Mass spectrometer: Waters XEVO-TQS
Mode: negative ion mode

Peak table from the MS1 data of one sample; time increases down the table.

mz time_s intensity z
236.139 290 6.2e6 -
235.883 290 5.9e6 -
294.280 290 5.7e6 -
221.347 290 5.6e6 -
173.193 290 5.0e6 -
294.216 290 4.5e6 -
236.331 290 4.4e6 -
195.157 290 4.2e6 -
203.418 290 4.2e6 -
218.594 290 4.2e6 -
295.433 290 4.0e6 -
326.871 290 4.0e6 -
221.411 290 3.7e6 -
221.283 290 3.7e6 -
255.413 290 3.6e6 -
194.581 290 3.5e6 -
197.206 290 3.4e6 -
233.002 290 3.0e6 -
207.964 290 2.8e6 -
215.264 290 2.4e6 -
327.064 290 2.1e6 -
197.078 292 4.8e6 -
215.200 292 3.4e6 -
286.533 292 3.2e6 -
295.945 292 2.6e6 -
187.665 292 2.6e6 -
203.738 294 6.5e6 -
203.610 294 6.0e6 -
286.853 294 5.9e6 -
287.429 294 4.4e6 -
287.045 294 4.3e6 -
287.493 294 4.2e6 -
287.237 294 4.2e6 -
286.981 294 3.8e6 -
287.365 294 3.4e6 -
255.605 294 2.9e6 -
314.898 294 1.9e6 -
287.109 296 4.7e6 -
286.597 296 4.3e6 -
311.056 296 3.7e6 -
324.630 296 3.0e6 -
232.874 296 2.8e6 -
301.003 298 6.8e6 -
301.196 298 6.5e6 -
301.132 298 6.4e6 -
301.324 298 5.3e6 -
286.661 298 4.5e6 -
135.090 298 3.8e6 -
295.241 298 3.7e6 -
327.000 298 3.2e6 -
221.475 298 2.9e6 -
94.489 298 2.7e6 -
114.918 298 2.4e6 -
336.796 300 2.1e7 -
337.116 300 1.9e7 -
337.052 300 1.9e7 -
336.988 300 1.9e7 -
336.732 300 1.7e7 -
336.668 300 1.7e7 -
336.924 300 1.6e7 -
337.372 300 1.3e7 -
337.308 300 1.3e7 -
337.244 300 1.3e7 -
337.436 300 1.2e7 -
337.564 300 1.0e7 -
300.875 300 5.2e6 -
323.030 300 5.2e6 -
337.628 300 4.2e6 -
300.555 300 3.9e6 -
322.774 300 3.8e6 -
134.642 300 3.8e6 -
322.646 300 3.6e6 -
255.221 300 3.5e6 -
296.265 300 3.4e6 -
339.293 300 3.4e6 -
322.966 300 3.3e6 -
313.041 300 3.0e6 -
194.517 300 3.0e6 -
310.672 300 2.8e6 -
337.180 302 1.4e7 -
336.540 302 1.2e7 -
337.500 302 7.9e6 -
336.476 302 5.8e6 -
196.694 302 5.2e6 -
135.026 302 4.9e6 -
322.710 302 3.6e6 -
323.094 302 3.1e6 -
323.286 302 3.0e6 -
312.593 302 2.5e6 -
323.478 302 2.4e6 -
95.193 304 4.5e6 -
322.582 304 4.3e6 -
194.837 304 4.2e6 -
123.755 304 4.0e6 -
236.011 304 3.2e6 -
323.414 304 3.1e6 -
322.517 304 3.0e6 -
268.924 304 2.6e6 -
326.679 304 2.3e6 -
336.604 306 1.3e7 -
214.368 306 6.3e6 -
94.745 306 5.1e6 -
301.452 306 4.8e6 -
300.683 306 4.4e6 -
125.740 306 3.3e6 -
341.150 308 1.7e7 -
341.278 308 1.7e7 -
340.638 308 1.4e7 -
341.406 308 1.4e7 -
341.470 308 1.1e7 -
340.446 308 6.3e6 -
341.598 308 6.2e6 -
300.811 308 6.0e6 -
296.970 308 4.8e6 -
194.965 308 4.2e6 -
214.432 308 3.8e6 -
207.452 308 2.8e6 -
323.158 308 2.7e6 -
326.936 308 2.6e6 -
195.285 308 2.3e6 -
233.450 308 2.2e6 -
225.830 308 2.1e6 -
340.766 310 1.7e7 -
341.022 310 1.7e7 -
340.702 310 1.7e7 -
341.214 310 1.6e7 -
340.958 310 1.6e7 -
340.574 310 1.5e7 -
341.086 310 1.5e7 -
340.510 310 1.2e7 -
207.708 310 3.2e6 -
297.546 310 3.0e6 -
224.101 310 3.0e6 -
311.440 310 3.0e6 -
134.706 310 2.9e6 -
215.264 310 2.8e6 -
313.297 310 2.7e6 -
283.587 310 2.4e6 -
373.164 312 9.9e6 -
372.716 312 9.3e6 -
372.844 312 8.7e6 -
373.228 312 8.0e6 -
373.292 312 7.8e6 -
373.420 312 5.3e6 -
203.482 312 5.2e6 -
373.484 312 4.4e6 -
255.093 312 4.3e6 -
254.901 312 4.1e6 -
311.312 312 3.9e6 -
254.837 312 3.6e6 -
312.785 312 3.4e6 -
283.331 312 3.0e6 -
312.977 312 2.7e6 -
314.578 312 2.0e6 -
373.036 314 9.0e6 -
372.908 314 8.3e6 -
372.652 314 7.1e6 -
372.588 314 6.7e6 -
373.100 314 6.7e6 -
372.780 314 6.5e6 -
297.418 314 3.5e6 -
297.482 314 3.0e6 -
325.527 314 2.8e6 -
207.900 314 2.4e6 -
306.702 314 2.4e6 -
197.142 316 4.9e6 -
134.898 316 4.1e6 -
310.800 316 3.8e6 -
276.864 316 3.6e6 -
276.736 316 3.4e6 -
313.681 316 3.1e6 -
364.776 318 7.7e6 -
214.944 318 4.8e6 -
215.072 318 4.7e6 -
219.362 318 3.7e6 -
311.376 318 3.5e6 -
310.736 318 3.5e6 -
123.947 318 3.4e6 -
115.110 318 3.0e6 -
350.626 320 1.4e7 -
350.562 320 1.3e7 -
364.584 320 5.8e6 -
203.802 320 5.8e6 -
203.930 320 5.7e6 -
287.173 320 4.8e6 -
204.250 320 3.5e6 -
287.301 320 3.5e6 -
312.849 320 3.4e6 -
326.743 320 2.3e6 -
350.946 322 1.6e7 -
351.138 322 1.6e7 -
351.010 322 1.5e7 -
351.074 322 1.5e7 -
350.818 322 1.4e7 -
350.882 322 1.4e7 -
387.122 322 1.3e7 -
351.266 322 1.3e7 -
350.690 322 1.3e7 -
351.202 322 1.3e7 -
350.754 322 1.3e7 -
351.330 322 1.3e7 -
351.458 322 1.3e7 -
351.395 322 1.1e7 -
350.498 322 5.2e6 -
124.075 322 3.8e6 -
311.248 322 3.7e6 -
297.354 322 3.4e6 -
194.517 322 3.2e6 -
387.186 324 1.2e7 -
386.674 324 1.1e7 -
386.738 324 9.9e6 -
203.866 324 6.8e6 -
215.008 324 4.3e6 -
194.901 324 3.9e6 -
313.361 324 3.6e6 -
313.425 324 3.0e6 -
376.493 326 1.8e7 -
293.000 326 1.3e7 -
292.936 326 1.2e7 -
62.083 326 1.1e7 -
293.064 326 1.1e7 -
292.808 326 1.0e7 -
292.615 326 8.2e6 -
293.320 326 7.5e6 -
356.965 326 7.3e6 -
283.395 326 5.0e6 -
214.624 326 4.8e6 -
400.888 326 4.8e6 -
194.645 326 4.0e6 -
337.500 326 3.6e6 -
363.176 326 3.5e6 -
363.112 326 3.2e6 -
283.011 326 3.1e6 -
208.797 326 2.8e6 -
305.101 326 2.6e6 -
61.827 328 1.1e7 -
293.192 328 1.1e7 -
292.744 328 1.0e7 -
293.128 328 9.9e6 -
422.784 328 9.3e6 -
293.256 328 9.0e6 -
422.976 328 8.9e6 -
292.551 328 8.5e6 -
423.297 328 7.2e6 -
422.912 328 6.1e6 -
292.487 328 5.9e6 -
255.477 328 4.3e6 -
214.496 328 4.2e6 -
255.285 328 3.9e6 -
322.902 328 3.8e6 -
124.204 328 3.7e6 -
125.933 328 3.2e6 -
207.580 328 2.8e6 -
207.964 328 2.4e6 -
294.344 330 6.4e6 -
215.136 330 4.3e6 -
224.037 330 4.0e6 -
292.359 330 3.9e6 -
196.822 330 3.8e6 -
254.901 330 3.4e6 -
390.963 332 2.1e7 -
391.027 332 2.0e7 -
390.771 332 1.9e7 -
390.643 332 1.9e7 -
390.707 332 1.9e7 -
391.155 332 1.7e7 -
390.579 332 1.6e7 -
391.091 332 1.6e7 -
391.284 332 1.6e7 -
391.220 332 1.5e7 -
391.348 332 1.5e7 -
391.412 332 1.2e7 -
290.951 332 8.6e6 -
391.476 332 8.1e6 -
290.887 332 8.0e6 -
291.015 332 7.9e6 -
291.335 332 7.5e6 -
291.207 332 7.0e6 -
290.759 332 6.8e6 -
286.789 332 4.8e6 -
292.423 332 4.4e6 -
324.759 332 4.4e6 -
197.014 332 3.9e6 -
290.630 332 3.9e6 -
378.798 334 1.8e7 -
378.990 334 1.7e7 -
379.118 334 1.6e7 -
379.054 334 1.6e7 -
379.182 334 1.5e7 -
378.670 334 1.4e7 -
378.926 334 1.4e7 -
379.247 334 1.3e7 -
378.734 334 1.2e7 -
379.311 334 1.2e7 -
378.606 334 1.2e7 -
378.862 334 1.2e7 -
379.375 334 1.1e7 -
290.823 334 1.0e7 -
379.503 334 9.7e6 -
291.143 334 9.0e6 -
379.439 334 8.6e6 -
291.079 334 8.4e6 -
62.275 334 8.3e6 -
214.880 334 5.8e6 -
286.981 334 5.6e6 -
218.850 334 5.6e6 -
136.627 334 4.4e6 -
196.758 334 4.2e6 -
280.962 334 3.6e6 -
312.913 334 3.5e6 -
391.668 334 3.1e6 -
61.635 336 1.0e7 -
401.208 336 8.4e6 -
401.016 336 6.9e6 -
401.528 336 5.9e6 -
401.336 336 5.8e6 -
401.144 336 5.4e6 -
401.400 336 4.9e6 -
196.886 336 4.4e6 -
214.816 336 4.2e6 -
339.037 336 4.1e6 -
280.834 336 3.7e6 -
196.630 336 3.7e6 -
255.541 336 3.3e6 -
212.319 336 3.1e6 -
426.690 339 1.8e7 -
426.562 339 1.8e7 -
426.626 339 1.7e7 -
427.138 339 1.6e7 -
414.845 339 1.5e7 -
415.101 339 1.5e7 -
427.394 339 1.5e7 -
414.973 339 1.5e7 -
415.229 339 1.4e7 -
426.754 339 1.4e7 -
414.717 339 1.4e7 -
415.037 339 1.4e7 -
414.653 339 1.3e7 -
426.498 339 1.2e7 -
450.955 339 1.2e7 -
414.909 339 1.1e7 -
414.781 339 1.1e7 -
415.357 339 9.8e6 -
414.589 339 9.6e6 -
415.550 339 8.0e6 -
195.093 339 4.5e6 -
340.510 339 4.0e6 -
313.297 339 3.9e6 -
123.883 339 3.7e6 -
281.154 339 3.6e6 -
223.717 339 3.4e6 -
283.139 339 3.3e6 -
324.630 339 3.2e6 -
325.655 339 3.1e6 -
223.589 341 4.1e6 -
294.536 343 5.1e6 -
214.688 343 4.1e6 -
322.966 343 3.3e6 -
62.147 345 1.2e7 -
62.019 345 1.0e7 -
294.600 345 9.0e6 -
61.571 345 9.0e6 -
295.817 345 5.8e6 -
296.457 345 5.3e6 -
296.265 345 5.0e6 -
305.165 345 4.4e6 -
94.745 345 4.2e6 -
305.422 345 4.1e6 -
304.845 345 4.0e6 -
296.329 345 4.0e6 -
340.574 345 3.7e6 -
305.037 345 3.5e6 -
304.909 345 3.1e6 -
294.792 347 1.9e7 -
294.857 347 1.9e7 -
295.113 347 1.7e7 -
294.985 347 1.7e7 -
295.177 347 1.7e7 -
294.921 347 1.6e7 -
295.049 347 1.6e7 -
295.241 347 1.6e7 -
294.664 347 1.5e7 -
295.369 347 1.5e7 -
464.721 347 1.5e7 -
295.305 347 1.4e7 -
295.433 347 1.4e7 -
294.729 347 1.4e7 -
295.497 347 1.3e7 -
295.561 347 1.0e7 -
295.625 347 7.9e6 -
218.914 347 5.6e6 -
295.753 347 5.5e6 -
305.229 347 4.9e6 -
296.009 347 3.9e6 -
325.463 347 3.9e6 -
204.186 347 3.4e6 -
123.627 347 2.9e6 -
451.468 349 2.0e7 -
451.404 349 1.9e7 -
451.532 349 1.8e7 -
